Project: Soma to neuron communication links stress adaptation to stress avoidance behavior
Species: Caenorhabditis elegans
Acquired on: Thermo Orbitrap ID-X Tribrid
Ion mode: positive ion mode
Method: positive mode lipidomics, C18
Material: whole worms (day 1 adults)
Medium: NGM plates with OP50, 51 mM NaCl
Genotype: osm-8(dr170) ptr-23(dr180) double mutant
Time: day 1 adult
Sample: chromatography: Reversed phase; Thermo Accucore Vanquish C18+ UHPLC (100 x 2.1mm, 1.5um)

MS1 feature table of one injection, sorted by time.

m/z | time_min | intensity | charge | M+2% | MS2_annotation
460.269 | 0.64 | 1.5e7 | 1 | 4 | C26H38NO6+
399.155 | 0.64 | 2.7e6 | 1 | - |
283.175 | 0.64 | 2.6e6 | 1 | - | C12H27O7+
388.254 | 0.64 | 2.5e6 | 1 | - |
344.228 | 0.64 | 2.5e6 | - | - | C14H30O8 [M+NH4]+
432.280 | 0.64 | 2.3e6 | 1 | - |
476.306 | 0.64 | 2.0e6 | 1 | - |
272.185 | 0.67 | 3.9e7 | 1 | - | C14H26NO4+
474.285 | 0.70 | 4.4e7 | 1 | - |
441.332 | 0.70 | 4.3e6 | 1 | - | C24H45N2O5+
516.332 | 0.70 | 4.0e6 | 1 | - |
346.222 | 0.70 | 3.7e6 | 1 | - |
532.327 | 0.70 | 3.3e6 | 1 | - | C30H46NO7+
514.316 | 0.70 | 2.5e6 | 1 | - |
616.384 | 0.70 | 1.9e6 | - | - | C35H54NO8+
268.998 | 0.72 | 4.4e6 | - | - |
258.181 | 0.72 | 2.8e6 | - | - | C12H24N3O3+
321.131 | 0.72 | 2.3e6 | - | - |
518.311 | 0.72 | 2.2e6 | 1 | - |
365.157 | 0.72 | 2.0e6 | - | - |
453.167 | 0.75 | 4.3e7 | 1 | 7 |
867.371 | 0.75 | 6.7e6 | 1 | - |
267.060 | 0.75 | 4.5e6 | 1 | - |
283.034 | 0.75 | 3.9e6 | 1 | - |
316.212 | 0.77 | 2.7e8 | 1 | 1 |
274.176 | 0.77 | 9.0e6 | 1 | - | C12H24N3O4+
338.194 | 0.77 | 6.3e6 | 1 | - |
360.238 | 0.77 | 6.2e6 | 1 | - | C18H34NO6+
354.168 | 0.77 | 3.6e6 | - | - |
296.158 | 0.77 | 2.7e6 | - | - |
329.063 | 0.77 | 2.0e6 | - | - |
485.358 | 0.80 | 2.6e7 | 1 | - | C26H49N2O6+
555.364 | 0.80 | 4.4e6 | 1 | - |
362.759 | 0.80 | 3.2e6 | 2 | - |
547.280 | 0.82 | 3.8e6 | 1 | - |
399.155 | 0.82 | 2.6e6 | 1 | - |
393.249 | 0.82 | 2.5e6 | - | - |
474.269 | 0.85 | 3.4e6 | 1 | - |
251.185 | 0.85 | 2.5e6 | 1 | 27 |
597.296 | 0.85 | 2.2e6 | - | - |
358.259 | 0.87 | 6.5e6 | 1 | - | C19H36NO5+
460.254 | 0.87 | 2.7e6 | 1 | - |
342.264 | 0.90 | 1.3e7 | 1 | - | C19H36NO4+
353.222 | 0.90 | 4.6e6 | 1 | - | C22H29N2O2+
330.227 | 0.90 | 3.1e6 | 1 | - | C17H32NO5+
599.390 | 0.92 | 3.0e7 | 1 | 7 |
384.772 | 0.92 | 8.5e6 | 2 | - |
300.199 | 0.92 | 5.4e6 | 2 | - |
768.536 | 0.92 | 5.1e6 | 1 | 10 |
587.311 | 0.95 | 7.4e6 | 1 | 8 |
619.283 | 0.98 | 2.2e6 | 1 | - |
503.311 | 1.00 | 2.2e6 | 1 | 8 |
463.364 | 1.05 | 2.4e6 | 1 | - |
419.774 | 1.05 | 2.0e6 | 2 | - |
430.243 | 1.08 | 3.6e7 | 1 | - |
393.286 | 1.08 | 5.9e6 | 1 | - | C21H37N4O3+
376.259 | 1.08 | 2.4e6 | 1 | - | C21H34N3O3+
421.317 | 1.08 | 2.4e6 | 1 | - |
488.300 | 1.10 | 3.1e6 | 1 | - |
460.269 | 1.15 | 5.9e7 | 1 | 5 | C26H38NO6+
502.316 | 1.15 | 1.6e7 | 1 | 5 |
516.332 | 1.15 | 4.2e6 | 1 | 8 |
260.121 | 1.15 | 2.9e6 | 1 | - | C14H18N3S+
415.230 | 1.15 | 2.6e6 | - | - |
356.279 | 1.15 | 2.6e6 | 1 | - | CAR 13:1, C20H37NO4 [M+H]+
415.211 | 1.18 | 3.8e8 | 1 | 4 |
432.238 | 1.18 | 2.2e8 | 1 | 4 |
846.441 | 1.18 | 6.8e7 | 1 | 16 |
437.193 | 1.18 | 1.3e7 | 1 | 5 |
458.253 | 1.18 | 1.2e7 | 1 | - | C26H36NO6+
281.138 | 1.18 | 1.1e7 | 1 | - | C15H21O5+
295.117 | 1.18 | 5.4e6 | 1 | - | C15H19O6+
298.201 | 1.18 | 2.5e6 | - | - | C16H28NO4+
851.397 | 1.21 | 1.3e7 | 1 | 19 |
397.201 | 1.21 | 5.1e6 | 1 | - | C24H29O5+
270.315 | 1.21 | 2.8e6 | 1 | - |
413.217 | 1.21 | 2.2e6 | 1 | - |
415.197 | 1.21 | 1.9e6 | 1 | - |
473.264 | 1.23 | 7.3e6 | - | - |
387.193 | 1.31 | 5.7e6 | 1 | - |
526.361 | 1.48 | 3.6e6 | 2 | - |
441.788 | 1.51 | 4.6e6 | 1 | - |
556.275 | 1.51 | 3.1e6 | 1 | 6 | C27H42NO11+
484.254 | 1.66 | 1.6e7 | 1 | 4 |
512.285 | 1.66 | 2.8e6 | 1 | 5 | C26H42NO9+
542.324 | 1.81 | 1.7e7 | 1 | 6 | LPC 20:5, C28H48NO7P [M+H]+
882.568 | 1.81 | 5.2e6 | 1 | 15 |
442.289 | 1.81 | 2.5e6 | - | - |
500.277 | 1.84 | 4.3e6 | 1 | 3 | LPE 20:5, C25H42NO7P [M+H]+
713.422 | 1.94 | 7.8e6 | 1 | 11 |
518.324 | 1.97 | 4.0e6 | 1 | 6 | LPC 18:3, C26H48NO7P [M+H]+
324.217 | 2.12 | 1.9e6 | 1 | - | C18H30NO4+
270.243 | 2.14 | 2.1e6 | 1 | - |
279.159 | 2.17 | 3.2e7 | 1 | 1 | C16H23O4+
301.141 | 2.17 | 1.9e7 | 1 | 1 |
399.250 | 2.17 | 2.6e6 | 1 | - | C18H39O7P [M+H]+
288.290 | 2.19 | 3.3e6 | 1 | - |
544.340 | 2.22 | 5.5e6 | 1 | 5 | LPC 20:4, C28H50NO7P [M+H]+
494.324 | 2.22 | 2.6e6 | 1 | - |
482.324 | 2.37 | 6.4e6 | 1 | 4 |
478.292 | 2.45 | 5.5e6 | 1 | 4 |
520.339 | 2.50 | 9.4e6 | 1 | 5 | LPC 18:2, C26H50NO7P [M+H]+
412.342 | 2.65 | 2.5e6 | 1 | - | CAR 17:1, C24H45NO4 [M+H]+
284.258 | 2.72 | 7.9e6 | 1 | - | NAE 15:1, C17H33NO2 [M+H]+
667.950 | 2.72 | 1.9e6 | 2 | - |
583.377 | 2.75 | 3.1e6 | 2 | - |
466.293 | 2.80 | 4.4e6 | 1 | - | LPE 17:1, C22H44NO7P [M+H]+
504.308 | 2.83 | 2.0e6 | 1 | - | LPE 20:3, C25H46NO7P [M+H]+
508.339 | 2.85 | 2.5e7 | 1 | 5 |
546.355 | 2.85 | 5.0e6 | 1 | 7 | LPC 20:3, C28H52NO7P [M+H]+
466.293 | 3.00 | 3.7e6 | 1 | - | LPE 17:1, C22H44NO7P [M+H]+
574.319 | 3.00 | 2.3e6 | 1 | 6 |
426.358 | 3.08 | 2.8e6 | 1 | - | C25H48NO4+
583.377 | 3.13 | 5.1e6 | 2 | - |
496.340 | 3.13 | 3.9e6 | 1 | 4 | LPC 16:0, C24H50NO7P [M+H]+
1165.746 | 3.13 | 2.2e6 | 1 | 26 |
480.308 | 3.23 | 2.9e7 | 1 | 4 | LPE 18:1, C23H46NO7P [M+H]+
498.804 | 3.26 | 4.7e6 | 2 | - |
996.600 | 3.26 | 3.4e6 | 1 | 18 |
529.399 | 3.28 | 8.4e7 | 1 | 5 |
522.355 | 3.28 | 3.6e7 | 1 | 5 |
528.393 | 3.28 | 5.4e6 | - | - |
454.293 | 3.28 | 5.2e6 | 1 | - | LPE 16:0, C21H44NO7P [M+H]+
551.381 | 3.28 | 3.9e6 | 1 | 5 |
544.337 | 3.28 | 1.9e6 | 1 | - | LPC 18:1, C26H52NO7P [M+Na]+
620.392 | 3.41 | 5.4e6 | 1 | 6 | C31H59NO9P+
480.308 | 3.43 | 1.3e7 | 1 | 3 | LPE 18:1, C23H46NO7P [M+H]+
487.352 | 3.43 | 5.7e6 | 1 | - |
508.303 | 3.46 | 4.5e6 | 1 | - | C24H47NO8P+
439.303 | 3.46 | 2.1e6 | 1 | - | C23H44NaO6+
399.310 | 3.48 | 4.1e6 | 1 | 4 |
850.542 | 3.48 | 3.9e6 | 1 | - |
417.321 | 3.48 | 2.2e6 | 1 | - | C23H45O6+
357.300 | 3.48 | 2.1e6 | 1 | - | MG 18:1, C21H40O4 [M+H]+
510.355 | 3.51 | 6.4e6 | 1 | 5 |
531.274 | 3.53 | 3.2e6 | 1 | 7 |
548.300 | 3.53 | 2.4e6 | 1 | - |
672.423 | 3.53 | 2.1e6 | 1 | - | C35H63NO9P+
576.332 | 3.53 | 2.0e6 | 1 | 20 |
648.424 | 3.56 | 2.1e6 | 1 | 7 |
662.403 | 3.58 | 2.3e6 | 1 | - |
646.408 | 3.61 | 1.9e6 | 1 | - |
468.308 | 3.64 | 7.5e6 | 1 | - | LPE 17:0, C22H46NO7P [M+H]+
447.310 | 3.64 | 2.7e6 | 1 | - |
440.373 | 3.66 | 4.9e6 | 1 | - | CAR 19:1, C26H49NO4 [M+H]+
809.539 | 3.66 | 2.1e6 | 2 | - |
662.439 | 3.71 | 2.9e6 | 1 | 6 |
654.332 | 3.74 | 7.9e7 | 1 | 8 |
637.305 | 3.74 | 1.4e7 | 1 | 8 |
682.363 | 3.74 | 8.1e6 | 1 | 8 |
724.410 | 3.74 | 5.7e6 | 1 | 9 |
680.347 | 3.74 | 5.6e6 | 1 | - |
1290.630 | 3.74 | 4.8e6 | 1 | 30 |
476.358 | 3.74 | 4.3e6 | 1 | - | C25H50NO7+
686.439 | 3.74 | 3.9e6 | 1 | 10 |
441.321 | 3.74 | 3.6e6 | 1 | - |
738.425 | 3.74 | 3.0e6 | 1 | 11 |
659.287 | 3.74 | 2.1e6 | 1 | - |
504.389 | 3.74 | 2.0e6 | 1 | - |
459.332 | 3.74 | 1.9e6 | 1 | - | C25H47O7+
536.371 | 3.79 | 2.5e7 | 1 | 6 | LPC 19:1, C27H54NO7P [M+H]+
303.232 | 3.79 | 6.7e6 | 1 | - |
724.966 | 3.79 | 6.4e6 | 2 | - |
483.647 | 3.79 | 2.0e6 | - | - |
430.389 | 3.79 | 2.0e6 | - | - |
1448.925 | 3.79 | 1.9e6 | 1 | 44 |
321.242 | 3.79 | 1.9e6 | 1 | - | C20H33O3+
640.393 | 3.81 | 5.5e6 | 2 | - |
634.408 | 3.84 | 4.1e6 | 1 | - |
1279.778 | 3.84 | 2.3e6 | 1 | 35 |
494.324 | 3.91 | 5.1e6 | 1 | - |
524.371 | 3.99 | 4.2e6 | 1 | - | LPC 18:0, C26H54NO7P [M+H]+
326.342 | 4.04 | 7.0e6 | 1 | - | C21H44NO+
518.368 | 4.09 | 1.4e7 | 1 | 5 | C27H52NO8+
546.400 | 4.09 | 4.0e6 | 1 | - |
523.324 | 4.09 | 2.3e6 | 1 | - |
448.363 | 4.09 | 1.9e6 | 1 | - | C24H50NO6+
482.324 | 4.12 | 1.0e7 | 1 | - |
867.057 | 4.12 | 3.8e6 | - | - |
858.527 | 4.19 | 3.3e6 | 1 | - |
866.555 | 4.24 | 3.9e6 | 1 | - |
781.982 | 4.27 | 3.6e6 | 2 | - |
466.329 | 4.50 | 7.6e6 | 1 | - | C23H48NO6P [M+H]+
836.543 | 4.50 | 2.1e6 | 1 | - |
468.345 | 4.57 | 6.0e6 | 1 | 4 |
1008.144 | 4.60 | 2.0e6 | 2 | - |
923.571 | 4.80 | 2.9e6 | 2 | - |
824.544 | 5.16 | 2.5e6 | 1 | - | C45H79NO10P+
413.266 | 5.36 | 3.4e6 | 1 | 3 |
391.284 | 5.46 | 1.1e7 | 1 | - |
436.342 | 5.46 | 3.7e6 | 1 | 5 | C26H46NO4+
838.559 | 5.48 | 3.9e6 | 1 | - |
357.300 | 5.48 | 2.3e6 | 1 | - | C21H41O4+
820.548 | 5.48 | 2.2e6 | 1 | - |
802.559 | 5.56 | 2.5e6 | 1 | - |
371.315 | 5.61 | 4.5e6 | 1 | 3 | Di(2-ethylhexyl) adipate, C22H42O4 [M+H]+
774.506 | 5.74 | 3.3e6 | 1 | 14 | C44H72NO8P [M+H]+
812.522 | 5.97 | 5.6e6 | 1 | 16 |
816.575 | 5.97 | 2.7e6 | 1 | - |
800.522 | 6.09 | 2.8e7 | 1 | 15 | C46H74NO8P [M+H]+
